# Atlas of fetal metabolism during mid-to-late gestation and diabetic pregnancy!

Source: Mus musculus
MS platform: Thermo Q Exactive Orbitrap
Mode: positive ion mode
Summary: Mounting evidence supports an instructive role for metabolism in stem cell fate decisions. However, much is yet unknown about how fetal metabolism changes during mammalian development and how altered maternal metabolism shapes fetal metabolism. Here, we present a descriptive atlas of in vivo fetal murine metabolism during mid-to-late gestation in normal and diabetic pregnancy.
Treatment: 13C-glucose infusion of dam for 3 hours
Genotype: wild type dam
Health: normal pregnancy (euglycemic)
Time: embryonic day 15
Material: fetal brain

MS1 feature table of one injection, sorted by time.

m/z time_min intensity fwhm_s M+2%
116.002 16.32 4.3e3 79 -
155.070 16.32 4.2e3 14 -
212.115 16.38 1.8e4 69 -
277.956 16.38 1.0e4 191 -
403.936 16.38 9.5e3 181 -
337.939 16.38 7.2e3 194 -
153.050 16.38 4.8e3 24 -
118.050 16.38 4.8e3 55 -
182.117 16.38 4.7e3 27 -
304.935 16.38 4.4e3 83 -
197.016 16.44 6.9e4 227 -
155.989 16.44 5.6e3 65 -
299.257 16.44 4.6e3 52 -
100.039 16.44 4.4e3 24 -
255.230 16.44 4.3e3 17 -
212.074 16.49 1.9e4 24 -
256.982 16.49 8.4e3 209 -
260.996 16.49 7.1e3 163 -
187.132 16.49 5.2e3 121 -
174.148 16.49 4.9e3 59 -
396.910 16.49 4.7e3 58 -
154.085 16.49 4.4e3 48 -
277.087 16.49 4.2e3 45 -
113.059 16.49 4.2e3 34 -
198.000 16.55 3.6e4 230 -
351.935 16.55 3.1e4 198 -
250.993 16.55 2.8e4 198 -
294.024 16.55 7.0e3 114 -
377.924 16.55 4.6e3 72 -
157.079 16.55 4.4e3 21 -
120.023 16.61 1.3e4 221 -
151.086 16.61 5.2e3 69 -
251.977 16.67 2.1e4 188 -
259.961 16.67 6.6e3 237 -
212.090 16.73 9.1e4 28 -
212.068 16.73 1.4e4 76 -
154.989 16.73 6.9e3 76 -
352.970 16.73 5.6e3 160 -
150.058 16.73 4.9e3 41 -
212.061 16.78 5.7e4 97 -
325.959 16.78 7.7e3 188 -
240.047 16.78 5.9e3 149 -
171.992 16.78 5.6e3 24 -
536.162 16.78 4.0e3 24 -
346.980 16.84 2.4e4 202 -
247.982 16.84 1.3e4 212 -
300.921 16.84 1.1e4 202 -
78.956 16.84 6.7e3 208 -
91.054 16.84 5.4e3 72 -
116.107 16.84 5.0e3 68 -
137.024 16.84 4.4e3 38 -
179.010 16.84 4.2e3 48 -
143.039 16.90 1.4e5 253 -
297.958 16.90 3.2e4 227 -
274.992 16.90 2.9e4 212 -
233.966 16.90 1.4e4 209 -
212.138 16.90 1.4e4 41 -
269.003 16.90 1.1e4 163 -
96.957 16.90 1.1e4 301 -
156.990 16.90 7.5e3 93 -
193.143 16.90 5.3e3 114 -
159.101 16.90 4.8e3 107 -
306.927 16.90 4.4e3 20 -
277.093 16.90 4.3e3 41 -
222.945 16.95 7.4e3 138 -
180.002 16.95 7.1e3 148 -
250.179 16.95 5.9e3 34 -
288.194 16.95 4.7e3 89 -
177.085 16.95 4.3e3 45 -
156.002 17.01 7.5e3 162 -
437.897 17.01 6.7e3 162 -
253.965 17.01 5.8e3 132 -
84.081 17.01 4.9e3 17 -
212.105 17.12 4.6e4 99 -
174.000 17.12 1.8e4 215 -
223.985 17.12 9.1e3 270 -
216.047 17.12 7.8e3 198 -
241.085 17.12 6.2e3 107 -
198.016 17.12 5.4e3 69 -
155.070 17.12 4.3e3 24 -
199.995 17.18 1.9e4 191 -
418.891 17.18 1.8e4 205 -
274.943 17.18 1.6e4 202 -
212.117 17.18 1.5e4 34 -
212.121 17.18 1.3e4 138 -
438.838 17.18 5.8e3 86 -
122.096 17.18 4.3e3 69 -
173.016 17.24 1.5e4 194 -
384.219 17.24 6.2e3 99 -
232.117 17.24 5.7e3 162 -
212.340 17.24 5.2e3 31 -
197.153 17.24 5.1e3 52 -
111.117 17.24 4.7e3 120 -
190.143 17.29 6.8e3 250 -
282.971 17.29 5.8e3 166 -
151.086 17.29 5.3e3 69 -
371.313 17.29 5.2e3 31 -
195.974 17.29 4.0e3 24 -
212.130 17.36 5.0e4 48 -
273.959 17.36 4.6e4 205 -
378.872 17.36 8.8e3 65 -
314.048 17.36 5.5e3 90 -
299.955 17.36 4.9e3 62 -
536.162 17.36 4.2e3 34 -
374.901 17.41 2.3e4 208 -
212.135 17.41 1.3e4 151 -
178.968 17.41 1.1e4 100 -
102.013 17.41 7.5e3 229 -
219.988 17.41 6.4e3 216 -
321.911 17.41 5.3e3 103 -
226.179 17.41 5.2e3 93 -
213.064 17.41 4.5e3 28 -
136.112 17.41 4.5e3 31 -
215.972 17.46 1.0e4 166 -
359.920 17.46 9.9e3 183 -
278.927 17.46 6.1e3 65 -
358.886 17.46 5.1e3 27 -
113.060 17.46 5.0e3 55 -
360.900 17.46 4.4e3 31 -
196.966 17.53 1.2e4 176 -
157.085 17.53 6.9e3 295 -
261.945 17.53 6.5e3 261 -
129.127 17.53 5.2e3 55 -
206.138 17.53 4.7e3 45 -
203.955 17.58 3.0e4 291 -
195.982 17.58 2.7e4 187 -
136.949 17.58 1.8e4 72 -
166.974 17.58 1.4e4 123 -
162.070 17.58 1.0e4 225 -
215.075 17.58 8.9e3 284 -
173.128 17.58 8.5e3 365 -
200.950 17.58 5.8e3 45 -
224.940 17.58 5.1e3 31 -
227.199 17.58 4.6e3 14 -
134.044 17.58 4.5e3 42 -
219.982 17.64 3.8e4 208 -
296.924 17.64 3.1e4 138 -
340.914 17.64 2.1e4 113 -
212.111 17.64 1.3e4 106 -
198.961 17.64 1.2e4 83 -
422.863 17.64 1.1e4 96 -
218.894 17.64 8.7e3 254 -
161.998 17.64 8.5e3 275 -
258.927 17.64 6.7e3 72 -
187.132 17.64 5.6e3 18 -
220.918 17.64 5.5e3 159 -
181.121 17.64 5.4e3 55 -
458.845 17.64 5.2e3 24 -
458.883 17.64 5.1e3 31 -
118.090 17.64 4.8e3 55 -
213.122 17.64 4.5e3 31 -
110.060 17.64 4.2e3 20 -
213.132 17.64 4.1e3 38 -
202.917 17.69 7.3e3 258 -
462.856 17.69 6.1e3 38 -
299.256 17.69 4.8e3 45 -
240.917 17.69 4.4e3 28 -
120.972 17.75 6.1e4 294 14
524.854 17.75 7.3e3 38 -
384.903 17.75 6.8e3 83 -
244.933 17.75 5.7e3 48 -
143.070 17.75 5.0e3 55 -
256.058 17.81 4.4e4 325 -
218.948 17.81 3.4e4 55 -
162.928 17.81 3.2e4 233 -
406.885 17.81 1.8e4 45 -
244.901 17.81 8.1e3 45 -
356.004 17.81 6.6e3 212 -
242.909 17.81 6.3e3 28 -
380.019 17.81 5.9e3 48 -
214.938 17.81 5.2e3 28 -
255.231 17.81 5.0e3 69 -
186.943 17.87 1.2e5 52 14
362.896 17.87 2.0e4 48 -
212.032 17.87 1.9e4 120 -
340.039 17.87 1.3e4 52 -
262.937 17.87 1.2e4 59 -
264.932 17.87 1.2e4 38 -
212.053 17.87 1.1e4 17 -
298.920 17.87 8.9e3 79 -
260.911 17.87 7.9e3 75 -
167.046 17.87 6.8e3 232 -
188.026 17.87 6.6e3 27 -
146.925 17.87 5.6e3 35 -
95.040 17.87 5.4e3 55 -
508.001 17.87 4.8e3 24 -
226.935 17.93 9.1e4 41 12
202.921 17.93 8.1e4 48 -
140.971 17.93 6.0e4 75 -
164.929 17.93 4.9e4 52 -
268.892 17.93 4.8e4 38 -
296.050 17.93 2.5e4 45 -
186.911 17.93 2.4e4 31 -
228.950 17.93 2.3e4 69 -
212.011 17.93 1.8e4 31 -
362.021 17.93 1.7e4 31 -
328.908 17.93 1.2e4 38 -
204.922 17.93 1.1e4 28 -
284.919 17.93 1.1e4 41 -
306.927 17.93 9.7e3 52 -
